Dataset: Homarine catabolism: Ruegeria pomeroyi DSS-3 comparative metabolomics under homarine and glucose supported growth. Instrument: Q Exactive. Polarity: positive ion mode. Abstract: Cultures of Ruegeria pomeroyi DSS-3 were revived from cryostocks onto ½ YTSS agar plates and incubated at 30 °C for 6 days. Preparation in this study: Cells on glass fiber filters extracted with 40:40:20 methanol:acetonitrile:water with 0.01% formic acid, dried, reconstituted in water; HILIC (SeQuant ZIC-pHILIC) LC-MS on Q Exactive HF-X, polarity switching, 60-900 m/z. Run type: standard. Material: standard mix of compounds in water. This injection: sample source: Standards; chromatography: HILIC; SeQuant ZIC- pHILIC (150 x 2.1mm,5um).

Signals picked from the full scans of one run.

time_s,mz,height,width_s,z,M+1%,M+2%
106,348.165,3.9e4,10,-,-,-
106,172.133,3.4e4,25,-,-,-
106,97.065,3.3e4,38,-,-,-
106,187.144,3.1e4,13,-,-,-
106,225.180,2.7e4,5,-,-,-
106,155.107,2.3e4,23,-,-,-
107,188.092,2.0e5,10,-,-,-
107,243.084,1.9e5,10,-,-,-
107,327.048,1.3e5,8,-,-,-
107,300.026,1.2e5,6,-,-,-
107,262.129,1.2e5,8,-,-,-
107,187.060,6.5e4,16,-,-,-
107,105.055,5.1e4,7,-,-,-
107,267.084,4.0e4,6,-,-,-
107,99.092,3.6e4,20,-,-,-
107,350.145,3.6e4,7,-,-,-
107,302.984,3.3e4,6,-,-,-
107,304.982,3.3e4,7,-,-,-
107,141.055,3.3e4,8,-,-,-
107,290.160,3.0e4,13,-,-,-
107,126.055,2.9e4,12,-,-,-
107,178.970,2.8e4,6,-,-,-
107,275.175,2.7e4,4,-,-,-
107,115.087,2.6e4,7,-,-,-
107,98.097,2.4e4,66,-,-,-
107,214.144,2.0e4,22,-,-,-
107,538.163,1.8e4,24,-,-,-
108,392.155,1.8e5,8,1,20,-
108,158.081,1.2e5,10,-,-,-
108,289.092,1.1e5,8,-,-,-
108,116.107,5.7e4,12,-,-,-
108,179.118,3.7e4,15,-,-,-
108,106.066,2.5e4,21,-,-,-
108,145.986,2.5e4,27,-,-,-
108,144.081,1.9e4,11,-,-,-
108,396.395,1.8e4,10,-,-,-
108,131.118,1.7e4,24,-,-,-
109,281.178,1.7e5,19,-,-,-
109,347.145,1.4e5,9,1,20,-
109,229.172,1.1e5,17,-,-,-
109,105.045,5.7e4,32,-,-,-
109,362.181,4.4e4,7,-,-,-
109,193.143,3.4e4,8,-,-,-
109,388.254,3.3e4,12,-,-,-
109,239.127,2.8e4,21,-,-,-
109,222.194,2.5e4,7,-,-,-
109,432.280,2.3e4,10,-,-,-
109,184.133,1.8e4,17,-,-,-
109,219.175,9.8e4,8,-,-,-
109,205.190,9.3e4,8,-,-,-
109,275.131,4.6e4,11,-,-,-
109,220.181,4.6e4,15,-,-,-
109,237.103,2.9e4,15,-,-,-
109,128.954,2.9e4,28,-,-,-
109,325.090,2.8e4,8,-,-,-
109,204.123,2.1e4,10,-,-,-
109,189.095,1.7e4,7,-,-,-
110,260.113,5.7e4,15,-,-,-
110,135.102,5.4e4,10,-,-,-
110,281.254,4.2e4,8,-,-,-
110,245.182,4.2e4,5,-,-,-
110,101.035,3.3e4,25,-,-,-
110,239.195,3.0e4,6,-,-,-
110,119.131,2.1e4,6,-,-,-
110,185.117,2.1e4,16,-,-,-
110,241.047,1.7e4,9,-,-,-
111,128.107,9.4e4,11,-,-,-
111,269.295,3.1e4,6,-,-,-
111,243.122,2.8e4,9,-,-,-
112,136.157,2.0e5,9,-,-,-
112,178.190,1.0e5,9,-,-,-
112,273.320,4.4e4,7,-,-,-
112,344.228,4.3e4,10,-,-,-
112,117.103,3.6e4,18,-,-,-
112,277.095,2.6e4,24,-,-,-
112,400.887,2.4e4,7,-,-,-
112,84.058,2.2e4,33,-,-,-
112,131.126,2.1e4,8,-,-,-
112,168.102,1.9e4,13,-,-,-
112,474.498,1.9e4,6,-,-,-
113,225.073,8.9e4,26,-,-,-
113,253.105,3.3e4,9,-,-,-
113,111.067,2.7e4,53,-,-,-
113,158.118,2.2e4,18,-,-,-
113,140.107,2.1e4,31,-,-,-
114,95.025,1.4e5,164,-,-,-
114,300.202,5.9e4,8,-,-,-
114,304.175,4.4e4,8,-,-,-
114,180.102,4.0e4,20,-,-,-
114,222.113,3.1e4,10,-,-,-
114,125.060,2.1e4,13,-,-,-
114,62.983,2.1e4,26,-,-,-
114,261.160,1.8e4,6,-,-,-
114,105.069,1.7e4,9,-,-,-
114,383.218,1.7e4,12,-,-,-
114,67.030,1.6e4,7,-,-,-
115,278.211,2.4e4,24,-,-,-
115,277.086,2.0e4,5,-,-,-
115,154.134,1.6e4,16,-,-,-
116,295.079,1.9e5,8,1,16,-
